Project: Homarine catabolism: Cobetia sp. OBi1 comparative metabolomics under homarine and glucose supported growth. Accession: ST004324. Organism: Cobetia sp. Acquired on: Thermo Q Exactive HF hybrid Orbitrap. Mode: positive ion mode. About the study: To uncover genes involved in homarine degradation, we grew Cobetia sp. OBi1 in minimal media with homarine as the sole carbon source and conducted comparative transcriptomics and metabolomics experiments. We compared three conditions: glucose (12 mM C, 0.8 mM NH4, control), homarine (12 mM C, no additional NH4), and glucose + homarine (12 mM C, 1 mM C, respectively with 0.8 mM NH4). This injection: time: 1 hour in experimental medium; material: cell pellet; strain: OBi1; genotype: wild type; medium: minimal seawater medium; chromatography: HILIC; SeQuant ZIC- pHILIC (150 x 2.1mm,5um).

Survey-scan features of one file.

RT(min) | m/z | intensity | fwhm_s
15.79 | 141.102 | 2.0e4 | 54
15.79 | 187.127 | 1.3e4 | 21
15.79 | 184.145 | 1.1e4 | 31
15.79 | 157.061 | 8.0e3 | 56
15.81 | 124.076 | 1.8e4 | 49
15.83 | 188.128 | 7.8e3 | 134
15.86 | 368.099 | 4.8e4 | 246
15.86 | 156.113 | 2.6e4 | 44
15.86 | 139.087 | 1.7e4 | 46
15.88 | 144.048 | 1.4e4 | 64
15.88 | 396.395 | 1.3e4 | 104
15.88 | 273.254 | 8.0e3 | 154
15.90 | 247.166 | 9.4e3 | 56
15.97 | 159.077 | 5.6e4 | 5
15.97 | 101.108 | 2.2e4 | 222
15.97 | 162.907 | 1.6e4 | 85
15.97 | 117.074 | 8.4e3 | 17
15.99 | 159.113 | 1.1e4 | 45
15.99 | 220.134 | 1.0e4 | 178
15.99 | 114.559 | 7.5e3 | 42
16.06 | 335.979 | 1.7e4 | 194
16.06 | 240.143 | 8.1e3 | 46
16.06 | 224.100 | 7.6e3 | 44
16.08 | 391.961 | 1.9e4 | 76
16.08 | 352.260 | 7.5e3 | 39
16.10 | 159.077 | 6.6e4 | 4
16.10 | 161.092 | 1.2e4 | 20
16.12 | 134.101 | 7.9e3 | 30
16.21 | 85.051 | 8.1e3 | 35
16.22 | 72.045 | 8.0e3 | 80
16.24 | 147.077 | 3.2e4 | 4
16.24 | 161.092 | 1.3e4 | 9
16.26 | 198.017 | 8.0e3 | 53
16.30 | 322.911 | 1.6e4 | 82
16.30 | 180.904 | 9.3e3 | 50
16.30 | 261.121 | 8.3e3 | 128
16.30 | 298.903 | 7.5e3 | 39
16.31 | 156.150 | 9.2e3 | 83
16.31 | 212.212 | 9.2e3 | 86
16.31 | 204.913 | 7.6e3 | 25
